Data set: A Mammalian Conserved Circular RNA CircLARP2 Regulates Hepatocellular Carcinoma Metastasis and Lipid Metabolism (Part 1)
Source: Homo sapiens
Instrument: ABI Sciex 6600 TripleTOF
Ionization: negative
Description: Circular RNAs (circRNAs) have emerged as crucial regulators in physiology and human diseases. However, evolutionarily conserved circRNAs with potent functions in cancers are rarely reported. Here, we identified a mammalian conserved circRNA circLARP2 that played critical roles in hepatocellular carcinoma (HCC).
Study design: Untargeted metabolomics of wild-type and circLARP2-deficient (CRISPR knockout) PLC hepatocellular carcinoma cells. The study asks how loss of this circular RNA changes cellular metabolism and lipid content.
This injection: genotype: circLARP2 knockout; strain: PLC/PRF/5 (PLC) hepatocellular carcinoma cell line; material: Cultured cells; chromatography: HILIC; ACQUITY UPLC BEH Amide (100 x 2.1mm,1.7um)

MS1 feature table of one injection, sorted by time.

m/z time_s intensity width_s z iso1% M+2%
622.897 1276 1.2e5 13 - - -
583.887 1276 1.1e5 14 - - -
606.874 1276 1.1e5 9 - - -
236.931 1276 1.1e5 86 - - -
664.876 1276 1.0e5 7 - - -
685.869 1276 9.5e4 14 - - -
898.829 1276 9.4e4 15 - - -
696.878 1276 8.8e4 10 - - -
808.838 1277 6.7e5 14 - - -
928.841 1277 5.1e5 12 1 21 -
850.824 1277 4.1e5 14 1 19 40
786.847 1277 4.0e5 16 1 33 -
944.814 1277 3.7e5 12 1 32 -
996.828 1277 3.2e5 11 1 17 -
834.852 1277 2.6e5 15 - - -
711.841 1277 2.5e5 14 - - -
986.800 1277 2.4e5 12 - - -
866.798 1277 2.3e5 17 - - -
756.831 1277 2.3e5 21 1 52 -
694.866 1277 2.2e5 16 - - -
779.829 1277 2.0e5 16 - - -
847.817 1277 1.9e5 12 - - -
719.863 1277 1.8e5 12 - - -
902.840 1277 1.6e5 15 - - -
387.116 1277 1.6e5 14 - - -
990.812 1277 1.5e5 13 - - -
339.913 1277 1.4e5 28 - - -
700.915 1277 1.4e5 16 - - -
538.886 1277 1.3e5 17 - - -
970.828 1277 1.2e5 15 - - -
964.808 1277 1.2e5 9 - - -
778.824 1277 1.2e5 12 - - -
426.925 1277 1.1e5 25 - - -
679.852 1277 1.1e5 16 - - -
1051.781 1277 1.1e5 13 - - -
1028.780 1277 1.0e5 14 - - -
920.810 1277 9.7e4 12 - - -
659.829 1277 9.6e4 22 - - -
800.852 1277 9.4e4 11 - - -
768.903 1277 9.4e4 17 - - -
795.805 1277 9.3e4 18 - - -
888.798 1277 9.2e4 15 - - -
1044.759 1277 9.0e4 12 1 57 -
748.842 1277 8.9e4 19 - - -
604.874 1278 8.9e5 18 - - -
824.818 1278 2.7e5 17 1 53 -
1012.804 1278 2.4e5 11 1 41 -
922.823 1278 2.2e5 16 1 36 -
632.927 1278 1.6e5 16 - - -
1080.791 1278 1.6e5 8 - - -
318.954 1278 1.5e5 17 - - -
830.840 1278 1.4e5 16 - - -
938.798 1278 1.4e5 16 - - -
1148.778 1278 1.1e5 13 - - -
1058.797 1278 1.1e5 12 - - -
800.808 1278 1.0e5 14 - - -
753.859 1278 9.2e4 13 - - -
1132.803 1278 9.0e4 6 - - -
582.883 1279 6.4e5 23 - - -
630.889 1279 3.7e5 18 - - -
698.876 1279 3.7e5 16 - - -
766.864 1279 3.4e5 14 - - -
589.903 1279 3.0e5 17 1 50 -
562.901 1279 2.9e5 20 - - -
626.878 1279 2.9e5 15 - - -
854.835 1279 2.9e5 16 1 35 -
558.890 1279 1.9e5 19 - - -
762.853 1279 1.7e5 16 - - -
780.831 1279 1.7e5 27 - - -
566.905 1279 1.6e5 23 - - -
498.918 1279 1.4e5 23 - - -
407.901 1279 1.3e5 20 - - -
732.820 1279 1.3e5 17 - - -
702.881 1279 1.3e5 14 - - -
983.792 1279 1.0e5 14 1 67 -
815.828 1279 9.7e4 10 1 80 -
892.805 1280 2.0e5 16 1 62 -
802.822 1280 1.9e5 21 - - -
734.833 1280 1.9e5 22 1 45 -
494.914 1280 1.8e5 20 - - -
490.902 1280 1.8e5 17 - - -
634.892 1280 1.5e5 14 - - -
896.822 1280 1.4e5 15 - - -
611.864 1280 1.4e5 21 - - -
710.837 1280 1.3e5 20 - - -
1054.788 1280 1.2e5 14 - - -
1070.761 1280 1.1e5 13 - - -
752.822 1280 1.0e5 20 - - -
642.850 1280 1.0e5 16 - - -
774.848 1280 1.0e5 12 - - -
868.797 1280 9.1e4 16 - - -
966.815 1280 9.0e4 13 - - -
684.835 1280 9.0e4 22 - - -
890.804 1280 8.9e4 14 - - -
718.859 1281 4.5e5 19 - - -
343.997 1281 2.6e5 21 - - -
870.810 1281 1.7e5 18 1 61 -
960.794 1281 1.6e5 15 - - -
980.784 1281 1.3e5 16 - - -
1006.785 1281 1.1e5 14 - - -
770.868 1281 1.1e5 14 - - -
916.807 1281 1.1e5 17 - - -
549.866 1281 9.9e4 17 - - -
685.840 1281 9.8e4 20 - - -
838.856 1281 9.4e4 13 - - -
692.859 1282 2.6e5 22 - - -
688.844 1282 1.9e5 24 - - -
820.811 1282 1.2e5 12 1 47 -
617.854 1282 9.7e4 21 - - -
413.891 1282 9.6e4 24 - - -
814.791 1282 9.4e4 30 - - -
1074.775 1282 9.3e4 9 - - -
954.777 1282 9.1e4 15 - - -
650.871 1283 5.5e5 21 - - -
828.835 1283 2.0e5 13 - - -
708.832 1283 1.9e5 24 - - -
598.856 1283 1.7e5 28 - - -
620.859 1283 1.6e5 16 - - -
844.807 1283 1.5e5 19 - - -
912.796 1283 1.5e5 16 - - -
481.879 1283 9.8e4 23 - - -
690.847 1283 9.0e4 10 - - -
768.796 1283 8.9e4 7 - - -
776.819 1284 2.0e5 19 - - -
430.930 1284 1.7e5 32 - - -
514.895 1285 7.3e5 31 1 11 -
624.872 1285 3.4e5 20 - - -
362.943 1285 3.1e5 41 - - -
640.844 1285 2.0e5 29 - - -
666.845 1285 1.8e5 21 - - -
530.869 1285 1.7e5 28 - - -
848.818 1285 1.3e5 22 - - -
928.774 1285 1.2e5 10 - - -
746.803 1285 1.0e5 29 - - -
882.778 1285 9.7e4 23 - - -
488.897 1286 2.7e5 40 - - -
760.846 1286 2.0e5 18 - - -
818.805 1286 1.2e5 10 - - -
773.814 1286 1.1e5 27 - - -
822.817 1286 1.1e5 23 - - -
610.831 1286 9.1e4 25 1 55 -
682.831 1287 1.2e5 29 - - -
556.884 1288 3.3e5 27 - - -
750.818 1288 1.1e5 24 - - -
678.818 1288 9.3e4 24 - - -
860.784 1288 9.2e4 20 - - -
572.856 1290 2.3e5 28 - - -
404.931 1291 9.1e4 37 - - -
504.868 1292 1.6e5 50 - - -
268.955 1292 1.0e5 41 - - -
792.801 1292 9.7e4 24 - - -
474.856 1292 9.4e4 22 - - -
336.943 1293 1.5e5 37 - - -
594.858 1295 1.2e5 15 - - -
322.906 1297 3.4e5 36 - - -
254.918 1298 5.8e5 40 - - -
526.871 1298 1.3e5 24 1 35 -
458.882 1298 1.3e5 30 - - -
244.889 1298 1.1e5 33 - - -
724.816 1298 1.0e5 23 - - -
390.893 1299 1.9e5 33 - - -
656.828 1300 1.1e5 30 - - -
588.841 1303 1.4e5 38 - - -
520.852 1305 1.6e5 40 - - -
452.864 1306 2.2e5 46 - - -
232.936 1306 1.0e5 36 - - -
401.080 1309 1.5e5 59 - - -
260.875 1309 1.3e5 38 - - -
384.876 1312 2.8e5 57 - - -
232.923 1312 9.0e4 34 - - -
316.889 1314 3.8e5 57 - - -
514.835 1315 1.4e5 50 - - -
226.919 1317 2.1e5 74 - - -
582.824 1320 1.2e5 63 - - -
248.901 1322 5.5e5 56 - - -
310.872 1324 1.8e5 71 - - -
378.859 1325 1.4e5 62 - - -
650.811 1329 9.6e4 65 - - -
446.847 1332 1.6e5 55 - - -
